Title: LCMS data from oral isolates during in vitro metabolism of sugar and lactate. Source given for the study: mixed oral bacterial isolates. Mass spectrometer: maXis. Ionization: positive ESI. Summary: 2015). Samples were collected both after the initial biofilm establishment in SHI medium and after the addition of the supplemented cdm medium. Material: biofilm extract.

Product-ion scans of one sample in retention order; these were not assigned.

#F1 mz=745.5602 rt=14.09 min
{"ions": {"129.9846": 148, "150.1275": 999, "151.1334": 188, "164.1425": 95, "167.9817": 95, "173.0772": 152, "200.9489": 91, "206.0999": 93, "217.1016": 366, "224.0099": 91, "226.9543": 174, "261.1252": 99, "270.9637": 121, "270.9932": 108, "283.2607": 114, "285.0253": 95, "403.3258": 91, "446.2142": 93, "497.2196": 123, "519.4109": 100, "537.4630": 104, "539.9342": 97, "560.1955": 104, "589.5438": 121, "597.4661": 125, "620.5533": 95, "674.5894": 114, "685.5557": 146, "709.3792": 144, "741.4807": 97, "742.1420": 97, "742.3535": 99, "743.5078": 106, "743.5591": 184, "744.0171": 199, "745.5604": 794}}

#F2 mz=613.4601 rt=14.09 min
{"ions": {"135.0046": 166, "136.1100": 279, "150.1280": 430, "158.9615": 208, "167.0492": 193, "236.0585": 160, "263.2036": 163, "270.9703": 163, "282.1096": 160, "282.2782": 789, "283.2833": 163, "300.2903": 193, "301.2913": 157, "310.3126": 403, "311.2029": 208, "312.3240": 931, "327.1950": 154, "328.3180": 154, "345.1647": 157, "352.8870": 166, "404.2496": 169, "412.8579": 157, "474.9298": 157, "512.3773": 166, "565.5782": 166, "566.5561": 296, "567.5444": 199, "568.5687": 163, "573.5004": 193, "592.5775": 172, "597.5391": 169, "610.5438": 166, "611.2017": 199, "611.4417": 628, "611.5545": 187, "613.4592": 999}}

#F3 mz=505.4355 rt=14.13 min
{"ions": {"98.1046": 37, "111.1155": 26, "151.9577": 36, "167.1446": 28, "171.9686": 25, "172.1168": 43, "173.1227": 26, "184.0254": 27, "194.1584": 34, "236.0314": 26, "245.1031": 30, "252.8689": 32, "256.2675": 45, "256.3042": 25, "269.3188": 33, "270.3192": 32, "282.2839": 28, "284.2896": 64, "288.0374": 29, "310.3133": 40, "436.9652": 27, "438.9151": 26, "441.3492": 31, "461.3391": 30, "462.3416": 61, "463.3588": 73, "464.3579": 41, "465.3713": 59, "466.3676": 52, "491.5430": 26, "502.3557": 45, "502.4474": 46, "503.2673": 34, "503.4093": 40, "503.4481": 29, "505.4326": 999}}

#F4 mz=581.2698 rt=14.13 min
{"ions": {"116.0518": 287, "129.9848": 91, "136.1068": 96, "150.1259": 185, "172.1175": 358, "173.0782": 89, "175.0317": 96, "201.1672": 112, "231.0255": 97, "243.9357": 87, "252.9955": 109, "256.2155": 87, "269.3123": 86, "282.2806": 102, "296.2397": 92, "301.1397": 94, "308.9640": 87, "310.3083": 89, "326.1954": 89, "342.3572": 94, "344.8651": 89, "345.0506": 89, "348.1555": 92, "411.1619": 99, "447.3189": 105, "545.3220": 109, "562.4690": 92, "565.2525": 97, "578.4685": 137, "578.5668": 125, "579.4301": 186, "579.4399": 170, "579.4572": 115, "579.5066": 96, "579.5555": 101, "581.2687": 999}}

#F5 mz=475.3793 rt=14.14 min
{"ions": {"117.0478": 219, "135.0037": 189, "149.1301": 197, "156.1346": 200, "158.9698": 204, "167.9948": 212, "168.9971": 215, "172.1109": 160, "176.1419": 197, "196.0766": 219, "199.1653": 238, "226.9410": 167, "251.0808": 167, "266.2899": 175, "268.9597": 345, "270.0019": 182, "270.9721": 468, "310.3043": 238, "342.7624": 160, "375.2012": 152, "404.9191": 167, "404.9507": 156, "414.3764": 141, "431.3430": 386, "432.3190": 156, "433.3419": 364, "434.2495": 163, "434.3407": 167, "436.1177": 260, "472.3965": 193, "472.8092": 238, "472.9953": 338, "473.1088": 334, "473.3437": 186, "473.4933": 186, "475.3783": 999}}

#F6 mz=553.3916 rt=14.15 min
{"ions": {"143.1637": 71, "150.1257": 81, "158.9648": 78, "159.1154": 95, "173.1227": 74, "254.2093": 69, "254.2849": 78, "265.9634": 99, "271.3148": 83, "280.2945": 81, "280.9947": 80, "282.3190": 123, "283.3247": 111, "298.3418": 252, "313.1787": 302, "314.1787": 89, "323.1759": 77, "375.2705": 84, "463.4010": 105, "464.5214": 84, "496.5611": 87, "497.4422": 84, "507.4526": 69, "511.3853": 150, "512.4006": 80, "515.4266": 125, "532.3959": 72, "550.4360": 105, "550.5301": 138, "550.6299": 999, "550.7228": 99, "551.3009": 69, "551.3803": 95, "551.5358": 167, "551.6281": 925, "553.3860": 729}}

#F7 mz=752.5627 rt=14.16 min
{"ions": {"148.0069": 118, "150.1272": 120, "177.0278": 120, "216.9214": 128, "217.2322": 113, "226.9898": 133, "233.1052": 118, "325.1754": 122, "327.1882": 115, "328.9618": 128, "350.3051": 115, "353.0819": 124, "364.9333": 135, "401.9247": 131, "432.8860": 115, "450.8446": 113, "468.2461": 150, "480.0767": 157, "492.0063": 174, "499.8998": 122, "584.2411": 124, "608.8748": 131, "631.5340": 115, "645.4333": 124, "695.3619": 150, "709.3843": 363, "710.3723": 124, "711.3777": 150, "714.4415": 161, "721.4698": 122, "748.6143": 115, "749.3676": 155, "749.5325": 270, "749.6202": 346, "750.5155": 178, "752.5589": 999}}

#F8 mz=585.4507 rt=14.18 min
{"ions": {"135.0061": 40, "137.1186": 36, "150.1269": 100, "161.0569": 38, "173.0769": 40, "175.0054": 33, "192.9983": 39, "205.0957": 36, "242.0004": 40, "247.1763": 53, "248.1472": 40, "269.2437": 34, "270.9740": 73, "282.2737": 42, "284.0187": 39, "293.2966": 39, "311.0139": 34, "324.9674": 57, "340.1624": 41, "419.2155": 42, "430.9339": 39, "511.3603": 33, "529.3951": 60, "530.3794": 67, "541.4365": 54, "543.4456": 78, "544.4719": 56, "544.5434": 90, "568.4709": 35, "582.6240": 52, "583.2651": 33, "583.4327": 81, "583.4977": 78, "583.5364": 46, "583.5970": 46, "585.4489": 999}}

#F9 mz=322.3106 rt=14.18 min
{"ions": {"136.1113": 101, "150.1282": 101, "184.8904": 73, "184.9797": 71, "202.1027": 94, "224.1533": 55, "322.3075": 999}}

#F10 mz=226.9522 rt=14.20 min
{"ions": {"90.9769": 447, "97.0959": 375, "120.9642": 427, "128.1443": 916, "142.1610": 552, "149.1398": 500, "158.9637": 978, "166.1581": 479, "167.0623": 437, "167.1420": 375, "169.0773": 520, "184.2063": 437, "185.1066": 645, "194.0947": 531, "197.1118": 822, "210.1109": 624, "211.1349": 406, "225.1421": 999}}

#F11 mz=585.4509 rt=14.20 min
{"ions": {"107.9682": 66, "116.0573": 67, "134.0942": 65, "150.1286": 231, "151.1266": 88, "156.1371": 81, "158.9648": 146, "175.0764": 66, "179.1446": 76, "210.9252": 69, "226.9654": 94, "227.9533": 74, "249.0634": 84, "261.7884": 81, "282.9798": 88, "307.2068": 91, "315.1125": 80, "335.3235": 66, "345.3057": 99, "348.1926": 76, "359.1699": 66, "388.0853": 72, "432.3231": 91, "450.4052": 72, "464.5070": 69, "472.3506": 73, "476.4121": 74, "511.4684": 73, "520.3555": 70, "521.2502": 72, "530.3956": 88, "543.4363": 69, "582.4505": 73, "583.3705": 92, "583.4268": 102, "585.4476": 999}}

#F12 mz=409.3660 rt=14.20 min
{"ions": {"107.0932": 59, "135.0037": 73, "159.1179": 87, "172.1158": 51, "205.1954": 61, "213.1450": 72, "216.9258": 65, "221.1716": 57, "227.1802": 69, "228.1697": 67, "244.2283": 52, "255.2035": 61, "257.2191": 63, "259.2796": 45, "260.9744": 56, "270.9739": 80, "272.9727": 72, "302.2666": 88, "312.1309": 79, "323.2797": 61, "340.3716": 51, "341.2166": 67, "343.2267": 59, "351.1475": 56, "354.3770": 59, "361.2322": 61, "368.3745": 63, "368.4012": 48, "368.9438": 56, "371.1720": 47, "392.3665": 89, "393.3645": 59, "395.4039": 53, "407.1986": 71, "407.3413": 121, "409.3656": 999}}

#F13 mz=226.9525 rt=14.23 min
{"ions": {"90.9750": 666, "109.1064": 735, "115.0496": 833, "124.0768": 472, "125.0653": 694, "125.0853": 347, "158.9677": 874, "168.0721": 625, "173.1174": 902, "184.0847": 999, "184.1035": 638, "184.2170": 541, "188.9990": 916, "204.9645": 791, "212.1408": 666, "225.1362": 625}}

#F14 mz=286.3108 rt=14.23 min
{"ions": {"127.1482": 73, "175.1237": 127, "218.9220": 45, "231.1010": 95, "239.1510": 118, "243.0757": 70, "268.2517": 107, "268.3071": 102, "270.1096": 116, "284.2701": 100, "286.3103": 999}}

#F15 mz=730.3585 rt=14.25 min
{"ions": {"116.0550": 136, "122.0940": 115, "132.9878": 149, "150.1268": 467, "157.1431": 109, "173.0780": 124, "194.0085": 109, "214.1044": 145, "220.0835": 109, "257.2324": 113, "284.2933": 130, "306.1896": 185, "326.0747": 113, "329.2141": 124, "338.1584": 121, "357.0077": 117, "362.9194": 158, "370.1280": 999, "371.1365": 192, "372.1287": 179, "427.3136": 121, "463.2419": 115, "493.2986": 145, "496.3458": 134, "516.4987": 113, "590.5864": 175, "606.5192": 143, "671.5071": 119, "685.4349": 177, "686.4400": 292, "688.4539": 115, "692.4043": 126, "727.7018": 119, "727.9612": 132, "728.5030": 187, "730.3619": 579}}

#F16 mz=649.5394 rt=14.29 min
{"ions": {"116.0529": 93, "117.0552": 111, "121.1022": 147, "133.0659": 100, "135.0013": 107, "137.1301": 98, "150.1274": 946, "159.0903": 98, "173.0729": 164, "226.9544": 263, "250.1167": 94, "257.1879": 93, "264.2607": 100, "265.2537": 220, "265.2808": 114, "281.0179": 113, "302.9728": 100, "359.2148": 118, "360.2160": 225, "372.0850": 113, "378.1559": 142, "379.8994": 111, "384.2330": 127, "422.9520": 105, "443.3918": 94, "470.9328": 107, "515.9022": 129, "576.3976": 91, "590.4387": 129, "605.4811": 94, "611.4349": 171, "646.4904": 242, "647.4568": 124, "647.5098": 220, "647.5474": 205, "649.5350": 999}}

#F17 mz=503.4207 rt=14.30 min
{"ions": {"118.0619": 135, "135.1193": 113, "161.0113": 159, "172.1123": 99, "197.1593": 106, "197.9677": 106, "199.1797": 123, "207.1729": 123, "217.1060": 123, "219.1783": 116, "221.1627": 111, "236.0588": 152, "288.0339": 109, "310.3070": 282, "311.3131": 174, "312.3173": 118, "362.9262": 154, "425.2307": 121, "434.9463": 109, "435.2950": 125, "447.3103": 106, "457.3245": 109, "457.4437": 118, "459.3586": 106, "461.2954": 109, "461.3398": 251, "461.3829": 220, "463.3511": 999, "464.3564": 210, "481.3551": 111, "500.5124": 307, "501.3380": 239, "501.4135": 413, "501.4843": 111, "501.5222": 142, "503.4281": 326}}

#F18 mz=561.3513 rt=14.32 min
{"ions": {"124.1188": 74, "135.0066": 63, "135.1087": 63, "150.1258": 284, "200.9506": 63, "212.9355": 60, "218.9218": 75, "232.0911": 64, "247.2385": 68, "270.9741": 64, "273.2552": 66, "279.1790": 67, "294.1044": 65, "310.3077": 503, "311.3077": 152, "312.3273": 64, "328.2361": 73, "331.1777": 60, "336.9308": 63, "354.9162": 70, "357.1393": 61, "359.1128": 61, "365.9372": 72, "372.2288": 290, "373.2372": 73, "374.2275": 207, "395.3361": 69, "460.1415": 61, "478.1680": 67, "491.3304": 61, "544.2527": 60, "558.5063": 135, "559.3870": 101, "559.4257": 97, "559.4973": 113, "561.3518": 999}}

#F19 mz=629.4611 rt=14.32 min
{"ions": {"116.0485": 76, "130.1548": 83, "142.1271": 75, "150.1269": 999, "151.1279": 228, "158.9656": 136, "173.0806": 83, "175.0735": 74, "217.0999": 71, "217.1236": 85, "226.9498": 118, "236.0616": 72, "270.9703": 82, "298.1662": 100, "317.1964": 92, "321.2606": 78, "323.2542": 81, "324.2927": 72, "330.2114": 72, "339.1898": 92, "344.2188": 74, "422.9597": 83, "429.3317": 82, "490.8673": 88, "492.8712": 81, "494.9854": 69, "508.4521": 71, "559.4232": 101, "584.4135": 79, "614.5457": 76, "626.5432": 115, "626.5820": 122, "626.6684": 75, "627.4862": 107, "627.5704": 150, "629.4605": 583}}

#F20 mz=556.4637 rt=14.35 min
{"ions": {"90.9749": 146, "135.1029": 124, "150.9728": 162, "172.1288": 129, "174.0585": 146, "193.1915": 178, "197.9702": 184, "216.9227": 217, "224.0188": 173, "226.9529": 469, "249.1635": 146, "258.2291": 143, "262.1390": 126, "283.2271": 198, "289.1898": 151, "312.9642": 148, "352.8973": 132, "353.9157": 132, "363.9335": 154, "364.1158": 126, "420.8870": 200, "479.2390": 137, "490.4131": 148, "509.4262": 134, "513.4163": 156, "514.5734": 170, "515.2829": 146, "522.2676": 132, "526.3552": 129, "532.4178": 137, "552.5530": 146, "553.4023": 126, "554.4617": 159, "554.5712": 203, "554.6260": 217, "556.4604": 999}}

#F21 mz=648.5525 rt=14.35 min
{"ions": {"150.1282": 999, "151.1314": 283, "152.1317": 156, "158.9620": 124, "164.1475": 263, "173.0779": 141, "173.1145": 139, "184.8819": 122, "226.9594": 132, "243.9398": 127, "261.1154": 139, "262.9485": 124, "265.9680": 141, "268.3068": 171, "285.1865": 158, "310.9992": 134, "311.3116": 156, "340.2498": 197, "344.1928": 154, "344.8615": 127, "359.2184": 224, "362.9184": 122, "379.9299": 139, "401.9279": 136, "418.2495": 144, "495.5743": 136, "520.5180": 144, "618.4478": 136, "632.6310": 154, "634.5122": 129, "645.4529": 158, "645.5125": 234, "645.9936": 168, "646.4376": 178, "646.5144": 161, "648.5599": 319}}

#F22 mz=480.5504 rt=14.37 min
{"ions": {"110.1003": 45, "130.1595": 42, "156.1376": 131, "169.9842": 45, "186.1398": 46, "196.1183": 40, "199.1802": 81, "215.1807": 38, "217.1900": 82, "221.0798": 49, "240.2294": 37, "241.1958": 53, "242.2819": 63, "243.9356": 41, "256.2903": 41, "271.3146": 47, "298.1733": 32, "310.3225": 33, "315.2078": 32, "344.8803": 43, "411.1414": 36, "420.4262": 38, "441.2946": 33, "443.3455": 46, "463.3333": 30, "465.2190": 48, "477.3485": 49, "477.4066": 60, "477.4899": 41, "478.2496": 42, "478.3673": 48, "478.4384": 79, "478.4841": 43, "480.5484": 999}}

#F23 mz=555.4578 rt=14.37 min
{"ions": {"135.0059": 115, "135.1216": 92, "137.0089": 74, "149.0911": 77, "150.1244": 71, "158.9622": 65, "172.1159": 69, "184.8848": 79, "216.9144": 82, "226.9496": 88, "254.2821": 86, "257.9512": 74, "273.1765": 72, "282.2762": 74, "283.3178": 65, "294.9927": 64, "317.1920": 73, "344.9468": 74, "352.8895": 102, "354.8963": 71, "374.9196": 69, "389.9417": 77, "405.3911": 67, "422.0110": 96, "507.4581": 93, "509.4852": 82, "514.3872": 87, "515.0436": 68, "515.4194": 83, "552.4330": 141, "552.5380": 93, "552.6175": 198, "553.4006": 65, "553.5628": 113, "553.6109": 130, "555.4581": 999}}

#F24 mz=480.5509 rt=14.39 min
{"ions": {"128.0610": 49, "129.9916": 53, "150.1209": 44, "199.1831": 92, "200.1861": 61, "216.9184": 51, "217.1045": 49, "217.1911": 151, "226.9501": 46, "228.2640": 42, "240.2449": 44, "242.2852": 67, "252.2711": 73, "256.3055": 50, "279.1994": 46, "282.3173": 56, "301.2640": 50, "310.3087": 51, "312.2751": 50, "315.1055": 42, "336.9326": 50, "352.2933": 43, "414.9640": 40, "437.3904": 40, "438.3410": 54, "441.3071": 66, "463.4352": 53, "464.4812": 62, "469.7762": 40, "477.4182": 88, "477.4807": 40, "478.3418": 54, "478.4364": 121, "478.4968": 41, "478.5066": 46, "480.5492": 999}}

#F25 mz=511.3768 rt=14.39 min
{"ions": {"185.1366": 79, "187.1405": 93, "212.1206": 79, "229.0995": 103, "231.2493": 94, "236.2393": 139, "240.2326": 84, "252.2679": 90, "255.2607": 80, "256.2594": 237, "256.2999": 84, "258.2743": 80, "264.2680": 245, "270.9727": 84, "283.2589": 83, "283.2794": 101, "310.0003": 98, "310.3098": 79, "311.2805": 79, "316.2936": 80, "336.9253": 80, "463.2639": 83, "469.3555": 125, "470.1817": 94, "470.3486": 104, "473.0905": 77, "474.4724": 107, "475.4786": 97, "492.4762": 125, "493.4923": 79, "508.4790": 152, "508.5806": 999, "509.2452": 77, "509.4946": 122, "509.5867": 962, "511.3763": 669}}

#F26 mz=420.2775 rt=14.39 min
{"ions": {"121.0978": 102, "131.0785": 105, "133.9882": 178, "135.0112": 80, "150.1209": 121, "158.9665": 152, "167.9927": 821, "168.9958": 164, "169.9895": 118, "173.0756": 112, "185.9825": 112, "187.1487": 107, "189.1551": 77, "194.1030": 84, "201.1616": 102, "216.9216": 137, "217.1016": 112, "222.1761": 123, "225.1585": 100, "226.9396": 91, "234.1029": 105, "245.1841": 93, "255.2130": 107, "265.9588": 146, "282.2371": 141, "287.1464": 84, "297.2600": 84, "354.3695": 84, "354.8980": 75, "364.2759": 123, "376.8645": 75, "380.3069": 98, "395.3327": 127, "418.2339": 82, "418.3454": 105, "420.2751": 999}}

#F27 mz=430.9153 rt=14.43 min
{"ions": {"150.1234": 59, "158.9662": 269, "170.9641": 75, "204.0796": 59, "224.1475": 83, "226.9507": 999, "227.9545": 67, "233.1450": 40, "291.1161": 65, "297.0099": 81, "299.2228": 78, "319.2314": 56, "341.2390": 78, "344.1642": 65, "362.9261": 57, "363.0845": 83, "363.1528": 75, "363.9079": 72, "366.6732": 51, "385.3578": 122, "428.3024": 70, "428.3383": 80, "428.3848": 78, "429.2379": 48, "429.3245": 56}}

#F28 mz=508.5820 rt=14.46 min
{"ions": {"107.9662": 32, "116.0509": 35, "123.1190": 31, "137.1350": 38, "171.9752": 32, "200.9586": 45, "216.9245": 36, "226.2200": 47, "230.2066": 29, "239.9553": 30, "244.2241": 60, "245.2307": 31, "254.2515": 117, "270.3095": 32, "282.2789": 147, "283.2710": 32, "284.2973": 35, "284.3510": 32, "300.2895": 113, "310.3123": 30, "341.1250": 35, "342.0445": 30, "440.9567": 30, "464.5048": 31, "465.3606": 36, "466.3589": 35, "469.1901": 37, "470.3545": 31, "480.4958": 33, "490.4409": 31, "505.3794": 41, "505.4386": 36, "505.5002": 35, "506.4746": 105, "506.5556": 68, "508.5819": 999}}

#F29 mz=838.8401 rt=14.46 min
{"ions": {"132.9858": 117, "136.1104": 120, "150.1287": 256, "159.9702": 88, "189.0458": 103, "197.9679": 105, "217.1092": 117, "220.0751": 107, "222.0903": 111, "226.2141": 90, "226.9525": 999, "237.0171": 130, "294.9350": 103, "297.0033": 134, "362.9229": 107, "430.9160": 308, "443.3462": 92, "465.3313": 88, "498.9085": 117, "498.9396": 109, "566.8974": 204, "567.8841": 105, "584.1454": 95, "613.4608": 107, "618.5781": 88, "632.3150": 109, "633.4114": 92, "634.8570": 105, "656.6818": 120, "664.5284": 90, "698.9883": 101, "702.8694": 86, "768.6441": 90, "802.2585": 97, "835.5565": 88, "835.6485": 115}}

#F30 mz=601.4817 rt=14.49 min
{"ions": {"109.1002": 121, "129.9847": 152, "136.1079": 117, "149.1325": 131, "150.1275": 655, "151.1296": 175, "206.0972": 154, "216.9242": 102, "227.9563": 129, "242.8461": 113, "262.1523": 96, "284.2701": 115, "294.9620": 148, "328.9328": 111, "336.9325": 100, "350.2037": 96, "362.9307": 150, "394.1606": 106, "394.8814": 108, "396.1677": 104, "418.8934": 117, "430.9254": 115, "445.2796": 121, "465.1934": 106, "498.9035": 102, "521.3137": 127, "532.4689": 296, "559.4865": 108, "561.5205": 98, "562.2564": 111, "562.3461": 113, "575.2085": 131, "597.4667": 111, "599.4036": 140, "599.4776": 863, "601.4816": 999}}

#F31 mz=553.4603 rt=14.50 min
{"ions": {"135.0106": 47, "150.1379": 49, "165.1641": 48, "173.1383": 45, "217.1030": 50, "243.0694": 41, "254.2847": 43, "264.2782": 44, "265.2663": 49, "265.9586": 48, "268.9301": 40, "274.9193": 42, "282.3087": 71, "283.3152": 55, "288.1419": 40, "298.3450": 82, "347.1460": 37, "352.8890": 44, "484.9421": 48, "492.5565": 42, "509.3668": 39, "512.4106": 48, "513.4073": 56, "514.4115": 40, "515.4276": 85, "535.5458": 40, "537.5123": 37, "547.2865": 41, "550.4365": 72, "550.5439": 38, "550.6258": 394, "551.4158": 38, "551.4642": 39, "551.6284": 420, "551.8476": 41, "553.4586": 999}}

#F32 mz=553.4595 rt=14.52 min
{"ions": {"135.0041": 30, "150.1255": 26, "158.9642": 74, "164.1534": 22, "212.1531": 25, "216.9154": 28, "216.9718": 23, "226.9523": 60, "254.2830": 23, "257.1377": 22, "281.0856": 22, "282.3096": 26, "294.8605": 30, "296.3420": 24, "299.3561": 24, "352.8987": 29, "395.7930": 43, "416.8687": 25, "450.3137": 22, "483.3016": 25, "508.5441": 24, "509.4106": 28, "525.2534": 24, "546.8536": 22, "547.6497": 22, "550.5317": 36, "550.6297": 138, "550.6952": 31, "551.2698": 27, "551.3679": 50, "551.5333": 37, "551.5796": 27, "551.6299": 239, "551.7053": 28, "553.4598": 999}}

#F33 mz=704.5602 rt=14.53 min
{"ions": {"107.0832": 101, "148.1260": 97, "150.1253": 456, "151.1304": 122, "159.9706": 107, "164.1431": 116, "184.0718": 440, "210.1807": 126, "216.9220": 118, "226.8975": 109, "226.9513": 465, "227.9541": 236, "235.9159": 105, "242.9307": 107, "247.2271": 105, "294.9383": 124, "295.0656": 101, "308.2983": 196, "310.3166": 99, "352.8885": 107, "362.9292": 105, "399.3207": 103, "404.2833": 103, "430.9116": 619, "440.3059": 107, "456.1536": 151, "498.8952": 162, "514.4584": 118, "561.4940": 99, "563.5410": 999, "564.5449": 913, "566.8898": 183, "701.4175": 204, "701.5696": 120, "702.8389": 116, "704.5698": 574}}
